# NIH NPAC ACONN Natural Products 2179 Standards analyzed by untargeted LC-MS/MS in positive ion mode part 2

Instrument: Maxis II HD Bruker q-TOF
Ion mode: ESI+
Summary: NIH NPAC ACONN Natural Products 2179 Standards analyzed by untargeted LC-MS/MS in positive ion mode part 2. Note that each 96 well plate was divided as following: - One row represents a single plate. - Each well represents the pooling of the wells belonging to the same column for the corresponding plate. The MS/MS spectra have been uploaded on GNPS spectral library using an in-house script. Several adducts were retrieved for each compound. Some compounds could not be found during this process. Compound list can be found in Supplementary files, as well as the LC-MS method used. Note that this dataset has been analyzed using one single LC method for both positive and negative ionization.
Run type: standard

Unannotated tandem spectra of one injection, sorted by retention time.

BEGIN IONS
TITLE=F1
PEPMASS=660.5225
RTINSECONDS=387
660.524 84
600.500 4
355.380 10
354.371 18
339.381 21
338.378 100
175.113 4
157.104 7
END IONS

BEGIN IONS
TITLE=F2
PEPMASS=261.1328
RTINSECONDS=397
261.133 100
244.873 4
200.951 4
194.010 6
192.949 3
192.876 7
176.005 7
170.993 5
170.960 3
161.097 6
155.957 4
147.080 7
115.965 6
79.024 5
END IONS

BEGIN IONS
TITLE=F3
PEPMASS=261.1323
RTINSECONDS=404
261.132 100
228.895 8
220.869 6
215.895 5
194.014 16
190.986 6
189.088 6
172.992 4
170.999 9
154.968 6
145.064 10
133.106 5
105.044 5
74.015 5
END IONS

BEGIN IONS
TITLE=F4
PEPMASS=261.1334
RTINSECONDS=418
261.130 100
238.875 12
228.898 10
228.046 5
215.887 6
210.883 6
156.959 6
153.998 9
152.984 5
147.082 9
124.966 5
124.118 7
121.070 7
105.068 7
END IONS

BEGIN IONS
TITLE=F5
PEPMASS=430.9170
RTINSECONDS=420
376.188 11
374.992 7
361.709 9
305.126 5
295.095 12
226.951 72
174.996 8
169.002 7
165.971 10
161.025 10
158.965 100
149.010 5
90.976 50
80.933 5
END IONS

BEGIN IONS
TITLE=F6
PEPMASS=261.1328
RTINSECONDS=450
261.130 100
238.879 2
233.912 6
206.098 3
204.084 4
190.990 2
189.007 3
175.999 3
161.099 11
158.074 3
157.103 3
120.058 2
116.973 3
107.049 5
END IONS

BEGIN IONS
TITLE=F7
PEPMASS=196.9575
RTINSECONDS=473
173.953 12
161.981 13
155.057 15
154.007 13
152.966 42
150.954 26
143.981 15
137.971 12
137.159 13
134.958 100
132.947 15
124.936 13
118.924 17
116.974 21
END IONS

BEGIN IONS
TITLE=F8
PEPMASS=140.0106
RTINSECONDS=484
128.007 9
126.982 14
125.001 10
124.965 32
122.968 8
118.995 15
106.010 9
99.003 80
98.003 7
97.009 100
92.973 10
80.991 9
78.996 34
76.960 8
END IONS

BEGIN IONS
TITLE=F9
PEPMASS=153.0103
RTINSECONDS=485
141.989 12
141.017 23
140.980 26
123.009 22
115.019 11
108.958 21
106.973 12
104.996 14
101.014 15
97.007 100
90.948 38
79.020 16
78.996 48
72.936 15
END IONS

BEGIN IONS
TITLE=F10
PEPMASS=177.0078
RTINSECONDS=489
147.005 11
126.010 8
125.013 10
118.000 9
117.004 24
116.007 15
105.014 11
104.014 42
97.003 13
96.005 29
95.009 100
87.995 9
86.999 14
86.003 24
END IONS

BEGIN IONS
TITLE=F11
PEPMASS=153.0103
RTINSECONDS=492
141.988 30
141.018 22
140.981 38
123.008 22
122.969 25
120.940 18
110.018 26
109.012 37
108.990 24
101.014 39
97.008 100
90.949 29
87.906 35
72.934 21
END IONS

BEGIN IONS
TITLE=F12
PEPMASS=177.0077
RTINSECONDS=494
147.005 15
126.011 17
125.011 17
118.001 7
117.004 12
116.006 23
105.012 18
104.015 70
97.004 14
96.006 37
95.009 100
87.998 7
86.994 22
86.003 36
END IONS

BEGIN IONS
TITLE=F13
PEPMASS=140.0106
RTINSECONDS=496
140.012 9
138.080 16
127.952 9
124.966 55
117.015 20
110.009 31
108.990 10
106.959 16
101.005 18
99.004 78
97.007 100
88.982 16
86.993 23
80.986 10
END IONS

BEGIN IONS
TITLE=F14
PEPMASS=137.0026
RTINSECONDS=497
116.007 16
104.016 43
102.951 11
96.000 48
95.976 8
95.010 90
89.999 8
87.994 17
87.929 10
86.992 100
86.001 34
77.986 10
74.058 10
74.011 8
END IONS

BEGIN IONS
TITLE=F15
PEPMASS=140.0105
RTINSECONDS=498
129.969 10
127.958 12
124.965 33
119.013 16
117.014 15
110.004 11
106.960 14
105.967 9
103.983 10
99.003 100
97.007 67
88.998 24
80.992 43
78.994 25
END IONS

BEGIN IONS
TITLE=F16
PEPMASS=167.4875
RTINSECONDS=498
152.969 35
138.994 26
138.019 25
134.956 82
134.921 33
123.992 22
119.933 24
108.956 24
108.018 59
104.015 27
101.998 67
100.001 100
90.947 52
72.936 26
END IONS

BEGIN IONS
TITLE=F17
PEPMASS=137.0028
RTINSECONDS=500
118.998 6
116.006 9
104.015 60
101.999 7
97.013 9
96.000 43
95.009 100
90.003 7
87.991 11
86.993 58
86.108 7
86.000 28
77.987 15
76.985 8
END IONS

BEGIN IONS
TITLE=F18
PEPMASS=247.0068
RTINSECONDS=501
187.002 75
186.927 19
171.904 20
168.991 41
168.920 6
159.007 100
153.895 6
143.985 31
143.011 45
141.019 7
140.997 17
125.000 11
99.003 6
90.904 7
END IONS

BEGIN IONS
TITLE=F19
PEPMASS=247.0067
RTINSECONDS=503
187.003 53
186.930 32
171.905 23
168.991 38
168.921 9
159.008 100
153.893 12
143.984 39
143.012 42
140.997 28
125.975 8
125.002 24
109.977 8
90.903 9
END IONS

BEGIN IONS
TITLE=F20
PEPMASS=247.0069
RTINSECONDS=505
187.001 63
186.928 37
171.905 24
168.991 29
168.918 20
159.008 100
153.893 15
143.984 29
143.013 34
140.998 17
125.972 8
125.001 20
99.003 8
90.905 10
END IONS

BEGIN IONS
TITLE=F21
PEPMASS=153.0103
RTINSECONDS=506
141.989 16
141.015 33
140.979 41
139.001 23
123.009 54
120.939 12
118.018 17
108.992 11
104.996 21
101.015 26
100.940 11
97.007 100
90.949 22
78.996 21
END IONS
